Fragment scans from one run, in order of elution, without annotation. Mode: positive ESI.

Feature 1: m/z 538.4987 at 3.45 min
212.9194:22 340.9342:18 451.4875:37 495.6576:22 498.4951:61 507.1383:20 507.5023:100 516.5179:20 517.4812:19 519.5074:21

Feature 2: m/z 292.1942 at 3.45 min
84.0838:16 123.1187:100 136.0512:21 145.0509:30 190.1261:16 193.1406:17 202.1078:18 217.1251:17 245.1461:20 276.1818:24

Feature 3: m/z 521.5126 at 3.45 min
451.4905:45 466.7776:16 466.9807:15 480.5052:16 487.5009:16 498.4853:83 498.9977:20 499.1704:23 507.4988:100 508.0045:32

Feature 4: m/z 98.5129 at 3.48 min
76.0076:12 77.9988:24 81.9428:10 86.0095:9 86.9286:6 87.0048:55 88.0229:23 96.0098:100 97.0106:4

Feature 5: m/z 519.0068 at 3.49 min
90.9231:20 150.9691:24 313.2137:19 403.1310:26 420.4277:20 423.9728:19 442.5039:21 498.4959:27 507.5006:100 516.5049:42

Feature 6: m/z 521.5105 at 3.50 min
139.0020:16 143.0564:15 321.9355:22 356.9801:19 438.9031:16 462.0690:15 498.9797:26 503.9163:18 507.4977:100 507.9997:29

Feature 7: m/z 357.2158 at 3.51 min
143.0953:20 159.0676:11 166.9300:7 202.1092:18 216.1232:29 228.9709:7 250.1540:100 251.1483:8 306.0084:10 357.2148:64

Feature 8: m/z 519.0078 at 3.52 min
168.9801:24 221.0342:16 296.8862:18 317.0459:15 357.9036:16 389.0506:16 395.4804:18 480.4738:22 498.4909:47 507.5057:100

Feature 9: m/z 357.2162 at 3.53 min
125.0337:17 140.9964:17 143.0983:17 145.0483:23 159.0664:30 202.1093:29 241.1492:15 250.1562:65 278.0984:21 357.2155:100

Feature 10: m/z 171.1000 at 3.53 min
100.9916:19 109.1032:34 110.9736:17 111.0818:58 113.0163:19 125.0970:35 125.9908:18 127.0953:18 129.9591:20 171.1007:100

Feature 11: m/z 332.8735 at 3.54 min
95.0834:53 123.1176:100 145.0494:39 159.0628:47 190.1276:70 216.1293:60 217.1252:36 250.1526:100 261.8243:99 278.9525:45

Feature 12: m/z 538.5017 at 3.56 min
158.9872:18 314.9661:20 319.0951:18 357.2374:17 452.9480:18 498.4914:95 504.4780:17 507.4994:100 508.0047:23 516.4991:32

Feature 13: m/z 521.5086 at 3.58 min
329.9778:20 338.9661:24 344.0895:17 355.8801:19 384.9754:21 433.9454:21 451.4939:21 498.4899:73 498.9972:24 507.5016:100

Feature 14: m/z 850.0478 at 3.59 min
236.9611:6 245.9338:5 299.9443:4 319.9288:10 655.9911:5 675.9221:4 675.9741:5 808.0028:100 809.0013:18 850.0544:22

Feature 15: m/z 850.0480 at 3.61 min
245.9380:8 250.9119:5 297.9317:6 317.9449:5 431.9481:9 675.9874:8 695.9782:6 807.9998:100 809.0065:24 850.0481:11

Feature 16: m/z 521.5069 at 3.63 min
159.0651:15 292.1939:23 422.9631:19 428.8665:17 440.2770:18 451.4879:21 460.5035:15 498.4919:37 507.4983:100 508.0052:31

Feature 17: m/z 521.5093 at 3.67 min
216.9335:11 370.8652:12 402.8889:12 476.2564:11 489.4930:13 498.4992:60 499.0018:16 507.4960:100 507.9918:32 521.5157:11

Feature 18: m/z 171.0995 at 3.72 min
88.9549:13 97.9933:15 119.0370:12 127.9864:13 129.0235:14 133.0747:12 147.9515:11 155.1100:13 165.0067:10 171.1023:100

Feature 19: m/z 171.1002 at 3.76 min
131.9327:35 132.0029:24 137.0545:21 139.0567:20 147.9710:22 148.0666:20 149.9405:21 153.0923:23 154.9661:19 171.1012:100

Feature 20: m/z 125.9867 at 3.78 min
83.0610:11 84.9598:100 88.0230:28 102.9738:9 115.1550:5 125.9866:13

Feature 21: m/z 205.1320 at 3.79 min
114.9845:7 132.0262:14 163.0029:14 163.1147:13 165.0046:6 178.1215:22 181.0055:7 181.0699:8 196.1303:7 205.1328:100

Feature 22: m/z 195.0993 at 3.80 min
106.0712:25 116.9976:34 133.0871:38 135.0498:53 137.0672:29 138.0580:23 151.0765:22 155.0828:26 192.9382:37 195.0983:100

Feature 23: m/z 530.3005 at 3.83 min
155.0828:13 229.1563:100 262.9945:12 323.8853:15 345.1354:18 385.4742:12 475.2510:15 498.4869:12 528.5107:13 530.2984:47

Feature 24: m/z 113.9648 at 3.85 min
90.9488:37 99.0451:18 103.0014:15 113.9638:100

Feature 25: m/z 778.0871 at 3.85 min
262.0231:11 264.8469:12 381.9881:12 425.0728:10 693.9915:100 694.1599:11 696.5828:11 722.9327:12 726.8900:12 736.0236:15

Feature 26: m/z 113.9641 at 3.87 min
75.0239:14 79.0551:8 84.9634:10 90.9507:11 95.0222:15 95.0502:14 97.0648:23 108.9599:15 113.9653:100

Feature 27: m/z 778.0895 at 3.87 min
179.9740:24 199.1463:23 267.9417:21 317.9342:25 473.8912:27 579.9717:25 690.4795:21 694.0003:100 703.8580:20 736.0280:53

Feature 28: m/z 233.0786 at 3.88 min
143.9957:10 150.9344:8 155.0834:8 165.0148:11 171.9884:8 181.0335:12 195.0874:9 223.0907:14 226.2235:9 233.0807:100

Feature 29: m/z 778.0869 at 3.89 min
83.0205:18 184.0346:18 208.9702:18 245.9327:20 374.1836:15 496.8330:15 561.9686:15 663.8362:15 693.9982:100 736.0392:37

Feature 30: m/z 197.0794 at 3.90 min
99.0797:8 121.1064:8 123.0392:7 123.0836:13 139.0737:10 155.0350:12 168.9453:7 171.0444:10 175.0761:10 197.0811:100

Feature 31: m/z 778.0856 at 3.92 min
132.9862:17 245.9411:13 279.9133:12 360.8854:15 459.9436:15 521.0536:14 692.8304:12 693.9903:100 722.6086:13 736.0397:69

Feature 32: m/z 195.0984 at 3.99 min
92.0556:28 116.0028:20 135.0270:22 135.0448:97 137.0597:30 149.0377:26 152.9773:27 172.9850:19 188.9900:31 195.0947:100

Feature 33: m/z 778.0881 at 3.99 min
234.9653:18 315.1732:24 383.0854:20 409.9462:21 504.8960:20 539.0885:23 636.8768:24 693.9951:100 736.0311:43 778.0845:19

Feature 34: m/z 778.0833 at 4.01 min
323.0504:15 335.3635:16 393.3373:13 459.1175:15 470.0268:13 561.9613:13 693.9883:100 694.9990:15 736.0432:39 760.2504:13

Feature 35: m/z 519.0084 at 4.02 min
185.8736:16 289.1343:17 431.0916:16 440.1841:16 462.8751:18 498.4933:72 507.5005:100 508.0035:81 510.0056:23 516.5004:43

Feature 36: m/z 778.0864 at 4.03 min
256.9778:22 289.0150:27 348.0016:20 678.1245:21 693.8570:21 693.9864:100 694.9926:29 736.0434:60 737.0384:20 778.0942:22

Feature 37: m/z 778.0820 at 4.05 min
253.0682:13 268.9282:17 360.9012:15 396.9617:13 410.9500:14 561.9728:14 570.9623:13 607.2252:16 651.9173:16 693.9990:100

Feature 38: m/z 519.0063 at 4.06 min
196.0693:15 321.9276:15 351.9732:14 429.1457:15 451.9970:27 498.4903:63 498.9978:22 501.1185:15 507.4983:100 507.9955:18

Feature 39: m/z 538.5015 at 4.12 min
210.8878:14 223.0630:13 293.0399:14 378.8970:16 444.8862:14 445.4557:13 448.0747:17 498.4867:56 498.6876:19 507.4972:100

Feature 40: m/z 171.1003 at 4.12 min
88.0085:14 109.0992:18 111.0806:14 128.9887:11 131.9280:22 148.0702:12 150.0653:15 153.0183:11 155.9751:12 171.0999:100

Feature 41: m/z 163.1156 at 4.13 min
99.0879:53 103.0545:70 107.0522:55 126.0679:77 127.0931:82 145.0693:54 149.0662:87 151.0852:63 153.0704:54 163.1194:100

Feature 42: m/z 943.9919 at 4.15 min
129.0538:18 141.0178:18 153.0542:18 154.8896:24 267.1136:18 728.0357:18 784.8216:19 845.7963:20 868.9263:22 943.9796:100

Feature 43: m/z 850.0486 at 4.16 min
227.9274:6 299.9203:6 339.9313:5 543.9755:8 563.9685:7 675.9486:8 675.9890:8 808.0020:100 808.9953:25 850.0491:16

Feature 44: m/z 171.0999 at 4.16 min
109.1044:9 110.0704:9 112.0757:9 128.0499:14 130.1615:13 146.9980:9 150.0144:15 153.1322:11 157.0710:10 171.1005:100

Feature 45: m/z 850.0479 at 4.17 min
167.9417:5 227.9279:9 245.9382:11 247.9290:4 319.9329:4 451.9567:4 675.9895:12 808.0014:100 808.9940:21 850.0484:23

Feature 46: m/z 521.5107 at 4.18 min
161.9269:18 186.9976:18 254.9448:17 408.9991:19 451.4923:27 489.4672:17 498.4904:70 500.9946:17 507.4954:100 507.9978:33

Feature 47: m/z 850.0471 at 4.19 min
431.9532:4 455.6878:4 655.9702:5 675.9800:6 676.9876:5 693.9880:3 808.0012:100 809.0065:17 809.9968:7 850.0432:13

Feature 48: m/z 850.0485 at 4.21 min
173.9934:5 185.9458:4 228.9087:5 234.9637:6 247.9361:5 299.9182:6 563.9647:6 808.0046:100 809.0018:20 850.0554:13

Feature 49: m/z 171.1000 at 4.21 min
81.0725:13 84.9605:13 85.0636:10 109.1036:14 125.0927:15 132.0043:16 149.9397:14 152.0032:10 152.9872:12 171.0982:100

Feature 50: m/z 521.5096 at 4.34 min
114.0303:27 395.4828:22 433.9762:23 442.4785:33 478.3161:23 480.5070:21 491.4971:27 498.4966:62 499.0085:25 507.4951:100

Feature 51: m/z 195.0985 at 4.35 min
84.9598:18 123.0135:15 129.0224:18 133.0914:14 135.0439:100 138.0710:16 150.0041:18 151.9721:13 171.0006:14 173.0723:20

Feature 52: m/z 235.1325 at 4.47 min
129.0338:9 149.0626:12 153.0040:11 157.1180:12 171.9988:11 177.0892:10 194.9868:10 212.9656:16 228.9607:12 235.1354:100

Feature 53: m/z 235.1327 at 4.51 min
125.0313:14 134.9902:15 142.9789:14 156.0437:26 169.0145:16 170.9955:14 193.0019:16 213.0993:19 215.1049:16 235.1303:100

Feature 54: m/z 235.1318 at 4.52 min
119.0477:11 146.9948:11 159.0222:11 170.9452:11 187.1174:16 193.1245:13 194.9415:9 199.0592:9 233.0826:14 235.1322:100

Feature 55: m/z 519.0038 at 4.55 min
99.9904:18 165.9444:18 309.0590:17 330.9655:19 404.8466:18 460.5110:21 498.4937:35 507.5012:100 516.4987:26 516.9999:24

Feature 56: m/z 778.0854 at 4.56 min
82.9472:14 173.0101:14 297.9287:16 407.8559:15 417.9260:13 460.8523:14 561.9748:16 693.9912:100 695.0051:15 736.0330:26

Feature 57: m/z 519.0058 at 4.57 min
326.9842:18 342.9262:16 377.0133:17 441.0508:19 451.4962:29 459.9957:17 486.0358:16 498.4892:34 498.9959:21 507.5048:100

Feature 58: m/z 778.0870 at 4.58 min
243.9151:12 335.9411:12 440.8676:12 561.9761:16 638.8892:14 649.4019:13 693.9895:100 694.9832:20 736.0427:22 778.0835:18

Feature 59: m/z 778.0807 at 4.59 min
181.0898:16 240.0306:14 313.2045:12 403.8505:13 449.9559:27 627.8474:13 693.9915:100 695.0045:12 736.0340:16 778.0801:12

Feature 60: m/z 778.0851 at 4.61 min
170.9852:24 246.9210:24 280.9424:21 315.9524:21 337.1282:22 362.7972:21 457.3388:23 561.9817:30 693.9868:100 736.0329:71

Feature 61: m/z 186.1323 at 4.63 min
107.0529:29 125.9862:28 127.0915:38 144.0000:27 145.1071:52 145.9366:24 161.9678:25 163.0176:27 163.1174:100 181.1247:68

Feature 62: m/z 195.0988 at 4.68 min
98.9882:13 124.1237:15 135.0450:100 136.0478:13 138.0680:34 140.0413:11 149.0180:11 170.9812:13 178.1311:12 182.0809:14

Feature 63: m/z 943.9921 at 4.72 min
129.1036:9 157.0010:9 284.9286:9 317.1421:10 422.6586:13 439.1229:10 576.8302:10 682.3052:11 792.7122:10 943.9890:100

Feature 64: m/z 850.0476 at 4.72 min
236.9602:7 299.9261:9 319.9368:7 431.9435:7 543.9591:6 675.9830:10 808.0028:100 809.0026:25 810.0152:7 850.0464:18

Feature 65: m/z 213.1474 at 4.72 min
84.9609:36 123.0810:9 125.9864:16 134.9690:15 135.1186:11 159.1283:11 171.0197:13 192.0732:9 195.1144:14 213.1470:100

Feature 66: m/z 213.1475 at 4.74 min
123.0819:26 130.9643:18 131.9288:17 149.9397:25 167.0159:18 169.0200:18 195.1122:25 195.1426:17 197.1228:19 213.1481:100

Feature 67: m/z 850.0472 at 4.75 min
236.9630:4 248.9159:8 319.9379:6 451.9507:7 543.9669:5 628.1609:4 675.9880:12 808.0013:100 809.0143:9 850.0443:13

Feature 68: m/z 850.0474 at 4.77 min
236.9629:4 245.9336:4 317.9435:5 500.9887:5 655.1899:4 675.9863:11 807.8758:5 808.0046:100 809.0035:24 850.0527:19

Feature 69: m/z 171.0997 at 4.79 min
83.0869:9 84.9592:14 106.0190:10 111.0854:10 117.0067:14 131.9314:19 134.9980:10 153.1271:9 159.0656:10 171.1004:100

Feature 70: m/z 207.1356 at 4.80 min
102.9684:17 111.1194:14 137.9653:19 164.1196:15 167.0398:16 181.1282:16 184.9960:14 190.7978:22 193.1039:13 207.1343:100

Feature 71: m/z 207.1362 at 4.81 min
83.0479:9 84.9585:17 131.0025:10 135.0781:10 143.9983:9 147.0659:8 147.9895:10 162.9636:9 165.1103:17 207.1377:100

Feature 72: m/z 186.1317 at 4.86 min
84.9597:60 123.1185:39 127.0954:17 145.1012:17 162.0043:17 163.1163:100 164.0604:16 165.1201:22 175.0466:17 181.1202:24

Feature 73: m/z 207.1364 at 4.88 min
120.9931:10 123.1238:10 125.9467:12 125.9846:11 149.1201:10 164.1039:11 164.1200:15 174.1097:11 183.1316:11 207.1356:100

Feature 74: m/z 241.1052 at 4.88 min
84.9599:14 136.1182:11 147.1190:12 148.8975:14 162.0594:15 163.1518:14 174.9911:15 185.9920:20 217.0944:13 241.1050:100

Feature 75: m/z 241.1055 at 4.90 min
113.9628:8 143.9754:8 144.9602:8 145.9897:9 154.9845:19 179.1409:6 189.9752:7 223.0800:7 225.0438:6 241.1051:100

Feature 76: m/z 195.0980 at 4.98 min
99.0025:26 108.9605:26 121.0882:27 127.9623:25 135.0436:95 136.0471:34 138.0660:49 152.9564:25 170.9733:27 195.0942:100

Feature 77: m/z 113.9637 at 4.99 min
90.0199:9 97.0650:9 100.0177:10 111.9800:3 113.9644:100

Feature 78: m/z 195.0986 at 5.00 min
80.9500:39 98.9872:34 134.0664:46 134.9807:37 135.0456:100 135.8945:40 138.0660:71 157.0064:37 172.9905:45 186.9763:37

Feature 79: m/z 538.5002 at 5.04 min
135.0106:10 245.1437:11 250.9658:13 257.2517:11 471.9843:10 498.4836:42 507.5033:100 508.0000:15 519.0067:18 519.4931:15

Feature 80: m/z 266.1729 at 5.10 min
119.0880:10 123.0789:10 132.0893:8 165.0037:10 167.0673:8 180.0001:10 188.0113:10 257.0758:8 261.1386:8 266.1707:100

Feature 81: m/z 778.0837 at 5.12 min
110.0701:22 189.0027:19 257.9833:20 483.7765:19 541.9694:27 561.9615:23 638.5821:19 656.7127:20 694.0004:100 736.0281:33

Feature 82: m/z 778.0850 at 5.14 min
225.9346:15 228.8112:14 238.8185:15 243.9397:17 358.9904:14 644.3035:17 693.9903:100 694.9979:15 767.3412:15 778.0777:20

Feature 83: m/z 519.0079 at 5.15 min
125.9562:14 163.0791:17 230.0286:15 294.1960:20 321.2254:12 478.9956:13 480.4828:13 498.4925:66 507.4985:100 516.5072:26

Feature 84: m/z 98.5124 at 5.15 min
77.9974:9 78.9985:9 79.0173:10 86.0079:11 86.9289:10 87.0050:100 95.0104:11 96.0096:46 96.9962:10 97.0090:10

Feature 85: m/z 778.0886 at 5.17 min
204.0168:12 237.1454:10 297.9320:15 474.9181:10 693.9948:100 694.9955:12 696.0059:16 736.0322:26 737.0411:14 761.6933:11

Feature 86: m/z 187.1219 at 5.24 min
84.9608:23 101.9839:15 125.9880:16 127.0402:11 142.0874:13 143.0408:12 144.9946:12 145.0171:15 151.9820:12 187.1224:100

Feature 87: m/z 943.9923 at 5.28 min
126.0592:63 129.1023:82 306.0247:58 366.9081:85 374.8911:60 502.8596:72 557.7858:67 856.0286:85 931.1776:100 941.2009:65

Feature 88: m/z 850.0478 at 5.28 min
92.0308:6 175.9922:6 227.9219:8 452.9457:5 543.9597:7 808.0031:100 809.0126:27 811.0310:5 847.7387:6 850.0510:21

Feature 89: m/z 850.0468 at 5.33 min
236.9573:7 246.9206:6 317.9344:4 431.9511:4 480.0341:6 523.9525:4 675.9717:13 807.9993:100 809.0034:18 850.0419:16

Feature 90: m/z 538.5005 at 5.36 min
250.9101:19 261.0459:21 270.9424:17 328.9834:22 400.4173:18 454.9307:19 481.1798:18 498.4964:72 507.4975:100 508.0073:26

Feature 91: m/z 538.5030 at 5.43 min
80.9481:18 241.8503:19 292.8862:19 310.7583:19 340.9246:20 451.4941:20 454.9290:24 498.4903:92 507.4956:100 517.0059:19

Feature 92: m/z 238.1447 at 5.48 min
80.9499:12 120.0824:14 125.9579:11 136.1148:20 148.0790:22 178.1240:41 179.1211:21 184.1228:17 236.2142:15 238.1463:100

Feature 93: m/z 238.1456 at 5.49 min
137.1022:8 148.0754:7 150.1270:9 162.0433:8 172.9832:7 178.1224:55 179.1288:8 198.9630:7 201.0344:7 238.1435:100

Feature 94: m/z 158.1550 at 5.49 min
76.9274:7 84.9625:7 97.9637:6 98.9751:7 102.0928:14 111.1168:6 125.0577:12 128.9527:8 144.0752:7 158.1542:100

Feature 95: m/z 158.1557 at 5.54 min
97.0664:31 98.9609:12 101.0656:6 102.0914:16 107.0206:6 144.9684:12 158.1560:100

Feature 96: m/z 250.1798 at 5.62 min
123.1204:10 126.1031:10 132.9780:13 138.9307:7 163.0278:11 184.9422:21 203.0696:11 207.1995:10 223.0286:11 250.1768:100

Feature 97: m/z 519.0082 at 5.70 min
187.0302:17 225.0395:18 262.9450:20 321.9360:22 339.0442:20 451.4953:22 458.9380:17 498.4939:48 507.4926:100 508.0023:24

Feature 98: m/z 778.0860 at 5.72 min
235.9859:20 355.2009:19 405.9274:18 441.1988:17 548.9944:15 561.9697:22 670.9567:15 693.9926:100 736.0305:30 774.5540:17

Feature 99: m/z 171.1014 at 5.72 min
84.9628:16 95.0446:14 124.9611:12 125.0980:22 129.9361:12 131.9296:40 152.1145:26 153.1283:14 155.9757:16 171.0992:100

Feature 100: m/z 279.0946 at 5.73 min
136.9915:8 166.8090:9 173.0513:12 201.0457:47 207.0242:9 219.0546:22 222.9614:9 229.1524:9 241.0665:9 279.0954:100

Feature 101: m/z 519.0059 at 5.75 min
169.0003:12 186.9883:12 347.8866:12 362.8958:12 432.0092:12 498.4951:100 498.9875:17 507.4941:77 508.4950:21 516.5048:25

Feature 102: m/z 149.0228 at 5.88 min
90.9036:13 96.9961:8 108.0317:5 121.0318:8 123.9623:8 149.0257:100

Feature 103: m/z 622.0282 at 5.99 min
125.9907:4 212.9205:4 269.9389:6 393.9739:5 413.9815:4 477.9876:6 540.0043:11 541.0109:5 558.0215:6 622.0297:100

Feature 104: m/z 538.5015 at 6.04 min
227.0965:13 340.9669:14 374.8102:12 398.9209:12 440.8569:12 442.5057:15 498.5033:26 507.5009:100 517.0093:12 526.9951:13

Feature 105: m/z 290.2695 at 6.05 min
86.0582:9 122.0820:10 158.9335:8 202.7978:8 203.1391:9 218.9980:9 242.2593:16 243.2496:8 267.8324:9 290.2711:100

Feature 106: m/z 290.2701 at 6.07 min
88.0748:5 220.0713:4 228.2267:5 242.2466:18 243.2490:9 245.9624:4 268.9371:7 288.2526:6 288.2943:7 290.2716:100

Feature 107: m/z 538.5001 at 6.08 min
314.8312:19 328.3840:16 342.9187:19 372.1116:20 451.9994:20 498.4822:18 502.1657:23 507.5013:100 513.2161:18 519.0076:24

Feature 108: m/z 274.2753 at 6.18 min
88.0772:15 106.0855:18 150.0987:11 153.0232:14 217.0909:12 222.9481:12 252.9247:11 254.2458:19 255.2565:18 274.2767:100

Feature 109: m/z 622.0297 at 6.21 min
208.9273:4 227.9298:5 267.9393:4 269.9393:6 289.9419:5 311.9418:4 331.9541:6 477.9724:5 540.0079:17 622.0278:100

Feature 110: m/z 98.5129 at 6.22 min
76.0178:12 77.9995:24 80.0120:17 87.0044:100 88.0052:13 88.0236:41 96.0100:82

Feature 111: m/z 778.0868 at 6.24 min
245.9360:11 424.9670:8 561.3228:10 561.9722:14 693.9892:100 695.0051:17 711.8326:11 736.0415:29 737.0435:8 778.0935:29

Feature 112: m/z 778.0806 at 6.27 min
129.1037:26 133.0987:18 650.7975:19 668.9413:28 694.0007:100 736.0389:40 737.0511:24 767.6663:20 774.1483:27 775.9918:20

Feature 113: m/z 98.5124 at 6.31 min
77.9980:9 85.0226:37 87.0053:100 88.0044:11 95.0121:12 96.0109:46 97.0121:13

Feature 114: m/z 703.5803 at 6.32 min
86.0986:24 102.0549:19 124.9999:75 131.0008:17 184.0751:100 351.2125:17 451.1867:19 606.4513:18 644.0078:22 644.0285:26

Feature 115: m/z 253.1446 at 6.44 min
123.0498:13 126.9536:6 151.1416:6 159.0156:7 177.0918:10 195.1020:19 197.0782:6 225.1492:100 226.1544:26 253.1455:100

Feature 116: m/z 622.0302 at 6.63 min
186.9628:6 227.9258:4 245.9354:4 247.9323:3 274.9318:4 393.9669:4 477.9879:6 540.0097:11 558.0062:8 622.0295:100

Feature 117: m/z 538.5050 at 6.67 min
280.9514:12 342.9246:12 426.1508:12 433.9426:16 442.4871:15 451.4923:14 498.4970:50 507.4983:100 516.4645:11 519.5044:17

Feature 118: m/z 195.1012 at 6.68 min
121.0290:12 123.0863:12 135.0444:52 146.9859:18 149.0600:17 150.0630:13 167.0719:100 170.9922:11 180.9303:11 195.1034:75

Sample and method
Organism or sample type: Homo sapiens
MS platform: maXis 4G
Preparation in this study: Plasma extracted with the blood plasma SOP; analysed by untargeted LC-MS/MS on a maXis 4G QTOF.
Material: blood plasma
Clinical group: healthy
Project: Nobel twin study blood plasma
Tags: blood, serum, twins, NAFLD, Cirrhosis
